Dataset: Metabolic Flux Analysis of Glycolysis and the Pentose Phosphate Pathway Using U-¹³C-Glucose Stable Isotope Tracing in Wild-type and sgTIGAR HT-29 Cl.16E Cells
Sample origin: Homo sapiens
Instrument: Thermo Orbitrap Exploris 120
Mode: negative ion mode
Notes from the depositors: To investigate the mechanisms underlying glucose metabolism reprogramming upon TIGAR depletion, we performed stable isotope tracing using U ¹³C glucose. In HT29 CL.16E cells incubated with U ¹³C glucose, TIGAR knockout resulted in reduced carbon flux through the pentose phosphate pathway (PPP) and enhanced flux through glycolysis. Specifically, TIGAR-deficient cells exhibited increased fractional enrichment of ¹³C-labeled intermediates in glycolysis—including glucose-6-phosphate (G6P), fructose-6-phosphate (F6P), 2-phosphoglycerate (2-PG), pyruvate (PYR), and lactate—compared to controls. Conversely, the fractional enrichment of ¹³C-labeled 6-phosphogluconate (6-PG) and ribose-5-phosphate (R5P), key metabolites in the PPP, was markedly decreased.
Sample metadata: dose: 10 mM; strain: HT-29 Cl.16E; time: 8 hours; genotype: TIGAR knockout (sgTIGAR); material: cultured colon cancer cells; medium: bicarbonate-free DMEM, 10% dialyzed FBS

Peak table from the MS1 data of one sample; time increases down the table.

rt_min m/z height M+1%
5.68 152.0467 3.6e5 -
5.68 415.0623 2.5e5 -
5.68 133.0143 1.1e6 11
5.68 193.0262 9.0e5 -
5.68 135.0210 4.8e5 -
5.68 136.0243 4.2e5 -
5.68 282.9578 3.5e5 -
5.68 137.0277 1.9e5 -
5.68 160.0252 1.8e5 -
5.68 85.0295 1.8e5 -
5.69 453.0182 6.2e5 -
5.69 96.9601 5.6e5 -
5.69 576.8051 4.2e5 -
5.69 194.0297 3.2e5 -
5.69 393.1086 3.1e5 -
5.69 168.9812 3.0e5 -
5.69 474.1496 2.1e5 -
5.69 238.9105 2.1e5 -
5.69 572.9771 2.1e5 -
5.69 431.0292 1.1e6 44
5.69 426.0127 1.0e6 13
5.69 202.9690 7.7e5 -
5.69 198.8932 3.9e5 -
5.69 275.0449 2.9e5 -
5.69 382.5503 2.5e5 -
5.69 232.0130 1.9e5 -
5.70 280.0616 7.2e5 -
5.70 244.0405 1.9e5 -
5.70 338.9887 2.6e5 -
5.70 618.7852 2.2e5 -
5.71 345.0088 1.9e6 -
5.71 412.8697 1.4e6 22
5.71 510.8590 6.5e5 -
5.71 330.8793 6.0e5 -
5.71 260.9391 5.4e5 -
5.71 298.8583 4.2e5 -
5.71 804.2177 3.4e5 -
5.71 178.9601 3.2e5 -
5.71 434.8518 3.0e5 -
5.71 197.0398 2.8e5 -
5.71 527.0001 2.3e5 -
5.71 258.9265 2.3e5 -
5.71 634.7451 2.1e5 -
5.71 296.8823 1.9e5 -
5.71 316.8691 1.9e6 -
5.71 398.8861 1.8e6 -
5.71 488.8772 1.1e6 -
5.71 296.8948 9.2e5 -
5.71 318.9199 5.3e5 -
5.71 160.9296 4.1e5 -
5.71 450.8381 3.9e5 -
5.71 532.8286 2.8e5 -
5.71 732.7221 2.7e5 -
5.71 279.9491 2.5e5 -
5.71 607.2057 2.2e5 -
5.71 360.8756 2.0e5 -
5.71 238.8996 1.9e5 -
5.72 203.0866 1.9e6 -
5.72 202.9323 5.8e5 -
5.72 586.8542 5.8e5 -
5.72 178.9726 3.7e5 -
5.72 804.7894 3.1e5 -
5.72 652.7559 2.9e5 -
5.72 420.8679 2.6e5 -
5.72 496.8627 2.0e5 -
5.72 318.8768 7.0e5 -
5.72 232.9024 4.4e5 -
5.72 684.8307 3.5e5 -
5.72 356.8615 2.6e5 -
5.72 428.8561 2.4e5 -
5.72 296.8695 2.0e5 -
5.72 390.9002 1.7e6 -
5.72 201.0709 1.1e6 13
5.72 610.7996 4.5e5 -
5.72 706.8127 3.8e5 -
5.72 676.7452 3.4e5 -
5.73 412.8822 1.8e6 -
5.73 178.8843 1.8e6 -
5.73 254.9133 1.2e6 -
5.73 174.9469 9.7e5 -
5.73 534.8048 7.4e5 -
5.73 397.8897 5.7e5 -
5.73 728.7954 4.9e5 -
5.73 554.7790 3.3e5 -
5.73 654.7634 3.1e5 -
5.73 474.8126 2.7e5 -
5.73 308.0833 2.6e5 -
5.73 518.8446 2.5e5 -
5.73 336.8874 1.5e6 -
5.73 556.7865 3.8e5 -
5.73 826.7712 3.5e5 -
5.73 608.8360 3.3e5 -
5.73 752.7403 2.3e5 -
5.73 513.8223 2.1e5 -
5.73 189.0040 2.0e5 -
5.73 300.9092 1.9e5 -
5.74 630.8182 6.9e5 -
5.74 115.0222 2.7e5 -
5.74 179.8844 2.5e5 -
5.74 464.9678 1.8e5 -
5.74 434.8641 1.6e6 -
5.75 234.0286 8.0e5 -
5.75 188.9533 2.2e5 -
5.75 293.1793 2.0e5 -
5.75 679.8063 1.9e5 -
5.75 191.0197 1.8e6 -
5.75 193.0264 1.5e6 -
5.75 532.8410 1.3e6 -
5.75 194.9004 9.0e5 -
5.75 540.0538 4.1e5 -
5.76 152.9863 3.4e5 -
5.76 545.0708 2.9e5 -
5.76 548.8154 2.3e5 -
5.76 750.7774 4.7e5 -
5.76 616.1500 1.3e6 24
5.76 265.1479 4.5e5 -
5.76 327.0614 2.3e5 24
5.76 848.7543 2.3e5 -
5.76 216.9846 1.8e5 -
5.76 88.9880 1.8e5 -
5.77 388.0650 1.8e6 13
5.77 391.0751 1.6e6 10
5.77 613.1399 1.5e6 18
5.77 301.1251 9.9e5 -
5.77 621.1667 8.7e5 -
5.77 622.1702 8.1e5 -
5.77 290.0882 7.7e5 18
5.77 618.1567 7.6e5 44
5.77 623.1735 5.7e5 -
5.77 627.1870 5.0e5 -
5.77 137.0276 4.8e5 -
5.77 112.0122 3.9e5 -
5.77 299.1183 3.7e5 -
5.77 322.0445 3.6e5 -
5.77 620.1632 3.6e5 -
5.77 628.1903 3.5e5 -
5.77 93.0094 1.9e5 -
5.77 629.1936 1.6e6 32
5.77 397.0951 8.6e5 37
5.77 293.0982 4.9e5 16
5.77 352.8612 2.5e5 -
5.77 169.9852 2.2e5 -
5.78 168.9894 6.8e5 -
5.78 195.0332 4.5e5 -
5.78 117.0104 1.2e6 -
5.78 554.8229 8.5e5 -
5.78 652.8005 6.6e5 -
5.78 772.7601 3.4e5 -
5.78 296.9825 2.9e5 -
5.78 298.9892 2.4e5 -
5.78 592.8206 1.8e5 -
5.79 141.0170 1.5e6 -
5.79 674.7827 3.6e5 -
5.79 296.8201 2.5e5 -
5.79 570.7971 2.2e5 -
5.79 870.7362 2.1e5 -
5.79 433.1060 2.0e5 -
5.79 456.8462 7.2e5 -
5.79 238.9770 3.4e5 -
5.79 576.8050 3.0e5 -
5.79 88.0404 1.8e5 -
5.80 247.0320 3.3e5 -
5.80 333.9544 2.2e5 -
5.80 119.0171 1.8e6 -
5.80 408.0117 9.4e5 31
5.80 73.0206 9.2e5 -
5.80 275.0216 7.7e5 21
5.80 278.0317 7.3e5 -
5.80 277.0283 5.9e5 -
5.80 402.9949 5.7e5 12
5.80 279.0351 5.6e5 -
5.80 331.9477 2.3e5 -
5.80 334.9580 2.2e5 -
5.80 276.0319 2.1e5 -
5.81 696.0435 9.9e5 43
5.81 691.0267 5.1e5 -
5.81 410.0184 4.7e5 -
5.81 280.0385 3.9e5 -
5.81 718.0253 3.1e5 27
5.81 281.0418 2.6e5 -
5.81 411.0217 2.3e5 -
5.81 816.0030 2.0e5 -
5.81 570.0645 1.8e6 -
5.81 598.0666 6.8e5 37
5.81 600.0733 3.9e5 38
5.81 550.9975 3.8e5 42
5.81 593.0498 3.3e5 -
5.81 545.9810 2.6e5 -
5.81 71.0139 1.4e6 -
5.81 89.0244 8.5e5 -
5.81 565.0478 5.9e5 17
5.81 427.9641 3.4e5 -
5.81 90.0278 2.3e5 -
5.81 448.0042 2.3e5 -
5.81 547.9228 2.2e5 -
5.81 174.9884 2.2e5 -
5.81 645.9002 1.8e5 -
5.82 241.0119 7.0e5 -
5.82 192.0178 5.8e5 -
5.82 809.1026 3.3e5 -
5.82 639.0001 3.1e5 -
5.82 453.0208 3.0e5 -
5.82 429.0321 2.5e5 -
5.82 508.0125 2.2e5 35
5.82 664.0564 2.0e5 -
5.82 568.0580 1.9e5 -
5.82 804.0855 1.8e5 -
5.82 74.0239 7.8e5 -
5.82 195.0330 7.5e5 -
5.82 430.0356 5.8e5 -
5.82 642.0745 3.4e5 39
5.82 513.0295 2.9e5 -
5.82 88.0404 2.6e5 -
5.82 514.0324 2.3e5 38
5.82 659.0398 2.2e5 -
5.83 170.9770 2.2e5 -
5.83 760.0916 2.0e5 46
5.83 71.0139 1.8e6 -
5.83 72.0172 6.0e5 -
5.83 72.9931 4.9e5 -
5.83 150.9707 3.3e5 -
5.83 637.0577 3.1e5 -
5.83 91.0311 3.0e5 -
5.83 74.9998 2.7e5 -
5.84 232.0105 1.5e6 -
5.84 158.9254 1.2e6 -
5.84 501.0307 1.1e6 9
5.84 519.0412 1.1e6 10
5.84 116.0071 9.9e5 -
5.84 196.0365 9.3e5 -
5.84 730.0770 7.8e5 25
5.84 311.9769 7.6e5 -
5.84 200.9472 3.7e5 -
5.84 87.0087 3.6e5 -
5.84 403.0537 3.4e5 -
5.84 102.9703 3.1e5 -
5.84 712.0661 2.1e5 -
5.84 377.0337 1.9e5 -
5.84 825.1252 1.9e5 -
5.84 892.1242 1.8e5 -
5.84 865.1181 1.3e6 24
5.84 443.0462 9.9e5 9
5.84 941.1125 5.2e5 25
5.84 92.0345 4.3e5 -
5.84 1008.6325 3.6e5 -
5.84 523.0125 3.3e5 -
5.84 387.9717 2.8e5 -
5.84 379.5421 2.3e5 49
5.84 614.0893 2.0e5 -
5.84 259.0224 1.9e5 -
5.84 274.0085 1.9e5 -
5.85 654.0823 1.1e6 17
5.85 308.0054 7.0e5 6
5.85 197.0398 3.9e5 -
5.85 476.0783 3.1e5 -
5.85 271.9842 2.8e5 -
5.85 997.6419 2.1e5 -
5.85 752.0599 7.2e5 15
5.85 963.0948 5.1e5 -
5.85 887.1002 2.9e5 -
5.85 985.0761 2.5e5 -
5.85 300.8662 2.3e5 -
5.85 405.9823 2.1e5 -
5.86 111.0088 1.6e6 -
5.86 541.0231 5.9e5 -
5.86 774.0414 3.1e5 -
5.86 676.0643 2.8e5 -
5.86 850.0360 2.5e5 -
5.86 409.9537 2.3e5 -
5.86 195.0331 1.4e6 -
5.86 329.9874 5.8e5 -
5.86 563.0051 3.7e5 -
5.86 497.1018 3.0e5 18
5.86 364.9677 2.9e5 -
5.86 872.0182 2.4e5 -
5.86 196.8949 1.6e6 -
5.86 112.0517 1.2e6 6
5.86 113.0155 7.5e5 -
5.86 194.9465 6.6e5 -
5.86 351.9693 4.2e5 -
5.86 660.9830 2.6e5 -
5.86 758.9592 1.9e5 -
5.87 196.0365 1.2e6 -
5.87 547.9231 2.9e5 -
5.87 427.9642 2.3e5 -
5.87 111.0088 1.3e6 2
5.87 197.0398 5.6e5 -
5.87 318.8768 4.9e5 -
5.87 114.0189 4.6e5 -
5.87 449.9463 2.2e5 -
5.87 471.9282 1.8e5 -
5.88 216.9285 3.6e5 -
5.88 219.0623 2.1e5 -
5.89 121.0295 2.0e5 -
5.89 456.8462 2.9e5 -
5.90 336.8874 3.6e5 -
5.90 149.0092 2.6e5 -
5.90 238.9104 2.1e5 -
5.90 576.8052 1.8e5 -
5.90 203.0674 1.8e5 -
5.90 198.9179 3.4e5 -
5.90 203.0230 2.6e5 -
5.90 195.0331 6.5e5 -
5.90 121.0295 2.7e5 -
5.91 119.0171 9.2e5 -
5.91 165.0193 4.5e5 7
5.91 134.8947 3.5e5 -
5.91 92.0345 2.5e5 -
5.91 130.0227 5.3e5 -
5.92 175.0159 5.9e5 -
5.92 177.0225 3.0e5 -
5.92 178.9727 2.1e5 -
5.92 131.0260 2.0e5 -
5.92 87.0362 5.3e5 -
5.92 116.0071 4.5e5 -
5.92 260.8923 2.7e5 -
5.92 385.0014 2.4e5 -
5.93 74.0242 6.3e5 -
5.93 178.0259 5.4e5 20
5.93 134.0472 5.4e5 -
5.93 89.0430 4.4e5 -
5.93 134.0361 4.0e5 -
5.93 71.0139 1.6e6 -
5.93 73.0206 1.1e6 -
5.93 72.0172 5.7e5 -
5.93 176.0192 2.4e5 -
5.94 141.0170 1.7e6 -
5.94 85.0295 9.7e5 -
5.94 74.0239 8.6e5 -
5.94 173.0091 5.6e5 -
5.94 296.0565 7.5e5 -
5.94 342.8954 2.3e5 -
5.95 132.0294 1.9e6 -
5.95 88.0396 1.9e6 -
5.95 87.0362 1.2e6 -
5.95 178.0259 1.0e6 -
5.95 177.0226 1.0e6 -
5.95 112.0122 9.2e5 -
5.95 131.0261 8.1e5 -
5.95 115.0222 5.3e5 -
5.95 179.0293 4.0e5 -
5.95 175.0159 1.7e6 -
5.95 133.0327 1.7e6 -
5.95 89.0429 1.2e6 -
5.95 134.0361 7.1e5 -
5.95 114.0189 6.5e5 -
5.95 146.9660 4.1e5 -
5.95 364.9608 2.5e5 -
5.95 129.0194 1.2e6 -
5.95 200.9546 1.9e5 -
5.96 87.0362 1.0e6 -
5.96 134.0472 6.8e5 -
5.96 282.9577 4.5e5 -
5.96 194.9058 6.4e5 -
5.96 116.9286 4.6e5 -
5.97 168.9894 6.6e5 -
5.97 73.0206 5.1e5 -
5.97 327.0705 3.1e5 -
5.98 193.0264 1.5e6 -
5.98 178.9727 3.1e5 -
5.98 567.0868 2.6e5 17
5.98 583.0608 2.3e5 -
5.98 336.0508 2.0e5 -
5.98 551.1131 1.8e5 -
5.99 196.0364 5.8e5 -
5.99 306.0766 4.9e5 -
5.99 545.1048 3.0e5 -
5.99 750.1531 2.5e5 18
5.99 766.1271 2.0e5 -
5.99 192.0615 4.0e5 -
5.99 194.0298 4.0e5 -
5.99 145.0618 2.3e5 -
5.99 668.1506 2.2e5 -
6.00 119.0171 1.9e6 -
6.00 72.0172 5.9e5 -
6.00 193.0649 3.7e5 -
6.00 728.1711 3.0e5 -
6.00 149.0092 1.9e5 -
6.00 241.0595 1.8e5 -
6.00 203.0673 6.6e5 -
6.00 387.1173 3.1e5 19
6.00 851.2162 2.9e5 24
6.00 205.0740 2.2e5 -
6.00 71.0138 1.8e6 -
6.00 73.0206 8.8e5 6
6.00 280.0356 8.0e5 -
6.00 646.1678 7.6e5 -
6.00 89.0244 7.2e5 -
6.00 92.0345 4.0e5 -
6.00 731.2569 3.0e5 -
6.00 172.0008 2.0e5 -
6.00 73.0407 2.0e5 -
6.01 791.2781 1.9e6 -
6.01 169.0465 1.6e6 -
6.01 145.0619 1.0e6 16
6.01 193.0651 9.3e5 19
6.01 829.2340 6.3e5 -
6.01 171.0411 3.5e5 -
6.01 1012.2993 3.3e5 31
6.01 690.2165 3.1e5 -
